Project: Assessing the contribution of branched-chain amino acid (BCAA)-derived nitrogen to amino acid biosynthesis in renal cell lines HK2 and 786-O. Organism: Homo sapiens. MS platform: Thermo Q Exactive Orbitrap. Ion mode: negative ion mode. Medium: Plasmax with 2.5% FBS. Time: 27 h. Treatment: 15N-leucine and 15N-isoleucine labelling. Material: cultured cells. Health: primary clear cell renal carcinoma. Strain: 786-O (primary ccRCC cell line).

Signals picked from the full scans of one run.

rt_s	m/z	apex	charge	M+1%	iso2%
558	117.929	9.2e4	-	-	-
559	130.051	1.0e6	1	6	-
559	154.947	9.7e5	-	-	-
559	235.953	3.1e5	-	-	-
559	310.114	2.9e5	1	10	-
559	76.970	2.8e5	-	-	-
559	161.056	1.0e5	-	-	-
560	301.058	1.8e5	-	-	-
560	349.161	1.4e5	-	-	-
560	262.005	1.1e5	-	-	-
562	231.017	4.1e5	-	-	-
562	254.034	2.4e5	-	-	-
562	154.054	9.6e4	-	-	-
563	130.051	8.1e5	-	-	-
563	277.058	2.6e5	-	-	-
563	159.077	2.6e5	-	-	-
563	192.036	2.1e5	-	-	-
563	258.008	1.3e5	-	-	-
564	121.029	8.2e5	-	-	-
564	310.125	4.7e5	-	-	-
564	89.037	3.8e5	-	-	-
564	175.061	3.3e5	-	-	-
564	164.035	3.1e5	-	-	-
564	205.071	3.0e5	-	-	-
564	192.087	2.8e5	-	-	-
564	124.122	1.3e5	-	-	-
564	240.143	1.2e5	-	-	-
564	201.071	1.1e5	-	-	-
564	154.081	9.7e4	-	-	-
564	134.975	9.0e4	-	-	-
565	95.980	4.5e5	-	-	-
565	205.832	2.5e5	-	-	-
565	171.066	2.5e5	-	-	-
565	137.035	1.7e5	-	-	-
565	262.144	1.1e5	-	-	-
565	93.019	1.0e5	-	-	-
565	171.847	9.6e4	-	-	-
567	188.092	2.0e5	-	-	-
567	305.095	1.4e5	-	-	-
567	436.164	1.2e5	-	-	-
567	176.056	1.2e5	-	-	-
567	159.029	1.1e5	-	-	-
567	131.059	9.8e4	-	-	-
567	394.146	9.4e4	-	-	-
568	76.970	3.8e5	-	-	-
569	96.969	5.5e5	-	-	-
569	146.024	2.6e5	-	-	-
569	110.072	2.3e5	-	-	-
569	154.057	2.0e5	-	-	-
569	154.082	1.2e5	-	-	-
569	381.110	1.2e5	-	-	-
569	261.131	9.9e4	-	-	-
570	307.113	7.6e5	1	13	-
570	155.059	3.2e5	-	-	-
570	239.039	2.3e5	-	-	-
570	93.046	1.9e5	-	-	-
570	214.044	1.8e5	-	-	-
570	540.216	1.3e5	-	-	-
570	324.057	1.2e5	-	-	-
570	162.077	9.1e4	-	-	-
572	193.035	7.5e5	1	7	-
572	152.002	3.9e5	-	-	-
572	331.113	3.3e5	-	-	-
572	112.051	2.9e5	-	-	-
572	309.131	1.8e5	-	-	-
572	186.019	1.0e5	-	-	-
572	466.167	9.6e4	-	-	-
572	409.146	9.3e4	-	-	-
573	125.900	7.4e5	-	-	-
573	328.027	6.0e5	1	12	-
573	288.120	5.0e5	-	-	-
573	402.078	1.5e5	-	-	-
573	181.027	1.5e5	-	-	-
573	289.117	1.5e5	-	-	-
573	269.081	1.2e5	-	-	-
573	251.960	1.2e5	-	-	-
573	103.004	1.1e5	-	-	-
573	341.149	1.1e5	-	-	-
573	644.267	8.6e4	-	-	-
574	159.066	6.0e5	1	9	-
574	304.027	1.3e5	-	-	-
574	154.043	1.2e5	-	-	-
574	154.067	1.2e5	-	-	-
575	226.048	6.6e5	1	10	-
575	96.969	5.8e5	-	-	-
575	242.079	3.3e5	-	-	-
575	176.044	3.1e5	-	-	-
575	513.197	1.3e5	-	-	-
575	207.004	1.2e5	-	-	-
575	254.988	1.1e5	-	-	-
577	192.988	8.0e5	-	-	-
577	169.098	5.6e5	-	-	-
577	302.101	4.6e5	1	10	-
577	428.109	2.0e5	-	-	-
577	158.126	1.6e5	-	-	-
577	360.069	1.5e5	-	-	-
577	316.116	1.4e5	-	-	-
577	170.082	1.4e5	-	-	-
577	282.091	1.2e5	-	-	-
577	78.959	1.2e5	-	-	-
577	157.050	1.2e5	-	-	-
577	148.061	1.1e5	-	-	-
577	575.198	1.1e5	-	-	-
577	597.180	8.8e4	-	-	-
578	239.140	8.8e5	-	-	-
578	230.019	3.4e5	-	-	-
578	152.995	2.0e5	-	-	-
578	300.085	1.9e5	-	-	-
578	411.165	1.4e5	-	-	-
578	288.075	1.3e5	-	-	-
578	261.063	1.3e5	-	-	-
578	125.001	1.1e5	-	-	-
578	195.029	1.1e5	-	-	-
578	253.958	9.2e4	-	-	-
578	78.958	8.9e4	-	-	-
579	121.029	8.2e5	-	-	-
579	187.061	4.5e5	-	-	-
579	213.017	1.5e5	-	-	-
579	219.003	1.5e5	-	-	-
579	639.177	1.2e5	-	-	-
579	93.019	1.0e5	-	-	-
580	108.012	5.9e5	-	-	-
580	340.077	2.3e5	-	-	-
580	285.063	1.7e5	-	-	-
582	304.061	1.8e5	-	-	-
582	203.092	1.3e5	-	-	-
582	405.053	1.2e5	1	41	-
583	132.868	6.8e5	-	-	-
583	134.865	3.9e5	-	-	-
583	194.049	2.3e5	-	-	-
583	124.991	2.1e5	-	-	-
583	215.032	2.1e5	-	-	-
583	156.963	2.1e5	-	-	-
583	385.066	2.1e5	-	-	-
583	136.863	2.0e5	-	-	-
583	292.072	1.5e5	-	-	-
584	384.069	8.5e5	-	-	-
584	125.900	7.1e5	-	-	-
584	281.977	5.4e5	-	-	-
584	208.934	3.9e5	-	-	-
584	127.897	3.1e5	-	-	-
584	283.974	8.6e4	-	-	-
585	154.947	9.4e5	-	-	-
585	404.056	3.8e5	-	-	-
585	359.955	1.0e5	-	-	-
585	145.014	9.4e4	-	-	-
587	190.533	1.4e5	-	-	-
588	138.019	5.0e5	-	-	-
588	345.141	9.3e4	-	-	-
589	170.996	5.8e5	-	-	-
589	96.985	8.9e4	-	-	-
592	116.928	7.2e5	-	-	-
592	173.957	6.7e5	-	-	-
592	174.954	4.7e5	-	-	-
592	155.947	1.3e5	-	-	-
592	188.939	9.4e4	-	-	-
593	170.045	4.9e5	-	-	-
594	90.971	6.8e5	-	-	-
594	242.103	1.2e5	-	-	-
595	195.008	1.2e5	-	-	-
595	174.962	1.1e5	-	-	-
597	121.029	8.0e5	-	-	-
597	146.966	2.3e5	-	-	-
597	286.911	1.2e5	-	-	-
597	302.073	8.8e4	-	-	-
598	80.917	1.7e5	-	-	-
598	156.963	1.6e5	-	-	-
598	210.931	1.6e5	-	-	-
598	194.049	1.4e5	-	-	-
598	250.093	1.0e5	-	-	-
598	140.919	1.0e5	-	-	-
598	133.991	8.8e4	-	-	-
598	275.054	8.7e4	-	-	-
599	181.014	3.9e5	1	10	-
599	78.919	1.5e5	-	-	-
599	325.125	1.5e5	-	-	-
599	122.967	1.3e5	-	-	-
599	403.555	1.1e5	-	-	-
599	145.043	9.7e4	-	-	-
600	322.113	2.1e5	1	15	-
600	273.008	1.9e5	-	-	-
600	385.146	1.7e5	-	-	-
600	229.044	1.3e5	-	-	-
600	378.972	1.0e5	-	-	-
600	239.077	8.8e4	-	-	-
602	167.043	1.0e6	1	6	-
602	230.039	4.9e5	-	-	-
602	207.036	2.3e5	-	-	-
602	145.067	2.0e5	-	-	-
602	541.112	1.4e5	-	-	-
602	145.066	1.1e5	-	-	-
602	142.917	1.1e5	-	-	-
602	357.076	1.1e5	-	-	-
603	395.251	3.0e5	1	18	-
603	146.059	2.4e5	-	-	-
603	125.035	1.1e5	-	-	-
603	291.131	1.1e5	-	-	-
603	335.095	9.3e4	-	-	-
603	543.109	9.2e4	-	-	-
604	128.035	7.9e5	1	6	-
604	105.936	7.1e5	-	-	-
604	89.024	2.8e5	-	-	-
604	397.004	2.4e5	1	18	-
604	101.072	9.8e4	-	-	-
604	117.929	9.4e4	-	-	-
605	299.097	3.7e5	-	-	-
605	113.035	3.6e5	-	-	-
605	305.011	2.3e5	-	-	-
605	168.043	1.6e5	-	-	-
607	114.019	2.8e5	-	-	-
607	93.019	1.1e5	-	-	-
607	219.164	1.0e5	-	-	-
607	216.023	9.1e4	-	-	-
607	143.915	8.7e4	-	-	-
608	156.963	9.5e4	-	-	-
609	89.024	2.6e5	-	-	-
609	132.043	2.2e5	-	-	-
609	94.993	1.2e5	-	-	-
609	153.028	1.0e5	-	-	-
612	274.104	5.0e5	1	12	-
612	195.992	3.0e5	-	-	-
612	249.055	9.4e4	-	-	-
613	496.178	4.0e5	1	22	-
613	387.114	1.3e5	-	-	-
614	466.123	2.0e5	-	-	-
614	401.130	9.6e4	-	-	-
614	334.896	8.8e4	-	-	-
615	363.091	5.1e5	1	14	-
615	76.970	2.8e5	-	-	-
615	156.943	1.7e5	-	-	-
615	202.072	1.0e5	-	-	-
617	228.931	1.8e5	-	-	-
617	579.240	1.8e5	-	-	-
617	188.104	1.7e5	-	-	-
617	177.040	1.6e5	-	-	-
617	208.987	8.5e4	-	-	-
618	421.035	4.8e5	1	17	105
618	310.902	1.8e5	-	-	-
619	104.035	3.0e5	-	-	-
619	503.161	1.9e5	1	22	-
619	162.960	1.9e5	-	-	-
620	272.883	3.7e5	-	-	-
620	233.924	2.1e5	-	-	-
620	234.921	1.5e5	-	-	-
620	192.911	9.1e4	-	-	-
622	446.151	3.6e5	-	-	-
622	476.161	2.8e5	-	-	-
622	313.931	2.4e5	-	-	-
622	292.891	1.0e5	-	-	-
622	166.957	1.0e5	-	-	-
623	134.046	8.9e5	1	6	6
623	99.045	2.9e5	-	-	-
623	259.012	2.9e5	-	-	-
623	254.882	1.8e5	-	-	-
623	308.011	1.2e5	-	-	-
623	372.022	1.2e5	-	-	-
623	355.977	9.6e4	-	-	-
623	670.173	8.7e4	-	-	-
624	278.000	6.7e5	-	-	-
624	235.953	4.3e5	-	-	-
624	103.053	4.1e5	-	-	-
624	147.030	3.9e5	-	-	-
624	131.035	3.3e5	-	-	-
624	194.868	2.9e5	-	-	-
624	195.905	2.7e5	-	-	-
624	350.040	2.6e5	-	-	-
624	143.035	2.2e5	-	-	-
624	379.256	1.9e5	-	-	-
624	411.089	1.5e5	-	-	-
624	252.884	1.5e5	-	-	-
625	148.046	8.4e5	-	-	-
625	191.056	5.4e5	-	-	-
625	196.866	2.4e5	-	-	-
625	135.081	1.2e5	-	-	-
625	180.030	1.1e5	-	-	-
625	219.087	9.8e4	-	-	-
625	215.092	8.8e4	-	-	-
627	219.064	6.1e5	-	-	-
627	321.007	2.7e5	1	27	-
627	112.040	2.7e5	-	-	-
627	203.056	2.6e5	-	-	-
627	140.071	1.9e5	-	-	-
627	366.990	1.2e5	-	-	-
627	680.103	1.1e5	-	-	-
627	184.061	1.1e5	-	-	-
627	127.040	1.1e5	-	-	-
627	421.065	1.0e5	-	-	-
627	117.056	1.0e5	-	-	-
627	244.119	1.0e5	-	-	-
627	177.033	1.0e5	-	-	-
628	306.061	6.1e5	-	-	-
628	223.028	2.9e5	-	-	-
628	306.132	2.4e5	-	-	-
628	187.024	2.3e5	-	-	-
628	519.074	1.8e5	-	-	-
628	679.105	1.5e5	-	-	-
628	344.023	1.2e5	-	-	-
628	212.989	9.3e4	-	-	-
629	613.160	6.3e5	-	-	-
629	129.038	4.9e5	-	-	-
629	176.056	3.8e5	-	-	-
629	635.142	3.8e5	-	-	-
629	636.140	3.7e5	1	33	-
629	201.040	2.4e5	-	-	-
629	406.001	2.2e5	-	-	-
629	657.123	2.1e5	-	-	-
629	170.045	1.5e5	-	-	-
629	144.066	1.5e5	-	-	-
630	272.088	8.5e5	1	6	-
630	329.054	6.6e5	-	-	-
630	614.158	4.8e5	1	38	-
630	147.030	4.4e5	-	-	-
630	305.044	3.7e5	-	-	-
630	257.078	3.7e5	-	-	-
630	153.033	3.4e5	-	-	-
630	76.521	2.7e5	-	-	-
630	273.085	2.5e5	-	-	-
630	346.055	2.0e5	-	-	-
630	343.124	1.8e5	-	-	-
630	254.078	1.2e5	-	-	-
632	146.051	9.7e5	-	-	-
632	146.027	5.1e5	-	-	-
632	146.062	4.6e5	-	-	-
632	498.091	2.7e5	-	-	-
632	80.965	2.4e5	-	-	-
632	321.087	2.2e5	-	-	-
632	175.024	2.1e5	-	-	-
632	215.067	1.8e5	-	-	-
632	194.082	1.1e5	-	-	-
632	76.770	9.0e4	-	-	-
633	138.019	6.4e5	-	-	-
633	497.093	4.5e5	-	-	-
633	475.111	4.2e5	-	-	-
633	114.936	2.7e5	-	-	-
633	306.018	2.2e5	-	-	-
633	306.052	2.0e5	-	-	-
633	658.121	1.9e5	-	-	-
633	444.172	1.8e5	-	-	-
633	149.053	1.5e5	-	-	-
633	205.071	1.2e5	-	-	-
634	146.063	1.0e6	1	6	-
634	146.053	6.8e5	-	-	-
634	476.108	2.5e5	-	-	-
634	304.060	2.1e5	-	-	-
634	490.177	1.9e5	-	-	-
634	306.047	1.8e5	-	-	-
634	128.030	1.8e5	-	-	-
634	288.066	1.7e5	-	-	-
634	171.102	1.7e5	-	-	-
634	184.001	1.7e5	-	-	-
634	100.040	1.4e5	-	-	-
635	189.053	9.3e5	1	7	-
635	202.003	5.1e5	-	-	-
635	183.970	3.5e5	-	-	-
635	294.096	2.5e5	-	-	-
635	94.038	2.2e5	-	-	-
635	234.978	2.0e5	-	-	-
635	379.977	1.9e5	-	-	-
635	232.082	1.6e5	-	-	-
635	91.040	1.2e5	-	-	-
637	293.099	4.3e5	-	-	-
637	147.061	3.1e5	-	-	-
637	201.981	1.8e5	-	-	-
637	331.046	1.7e5	-	-	-
637	264.108	1.6e5	-	-	-
637	357.134	1.6e5	-	-	-
637	111.009	1.3e5	-	-	-
637	163.061	1.2e5	-	-	-
637	520.072	1.1e5	-	-	-
638	125.900	6.4e5	-	-	-
638	337.063	5.9e5	-	-	-
638	149.046	5.8e5	-	-	-
638	231.062	5.4e5	-	-	-
638	147.037	5.1e5	-	-	-
638	338.059	4.0e5	-	-	-
638	190.035	3.2e5	-	-	-
638	221.118	2.7e5	-	-	-
638	317.074	2.0e5	-	-	-
638	215.960	2.0e5	-	-	-
638	203.000	1.7e5	-	-	-
638	239.059	1.1e5	-	-	-
638	484.115	1.1e5	-	-	-
639	146.028	7.6e5	1	16	-
639	204.051	5.3e5	-	-	-
639	129.019	4.6e5	-	-	-
639	181.014	4.5e5	-	-	-
639	146.032	2.8e5	-	-	-
639	110.985	2.7e5	-	-	-
639	147.023	2.1e5	-	-	-
639	297.046	1.9e5	-	-	-
639	359.044	1.7e5	-	-	-
639	237.061	1.6e5	-	-	-
639	332.042	1.4e5	-	-	-
639	236.976	1.1e5	-	-	-
640	191.019	7.4e5	-	-	-
640	245.971	6.9e5	-	-	-
640	186.040	2.7e5	-	-	-
640	182.049	2.4e5	-	-	-
640	267.072	2.1e5	-	-	-
640	162.040	1.6e5	-	-	-
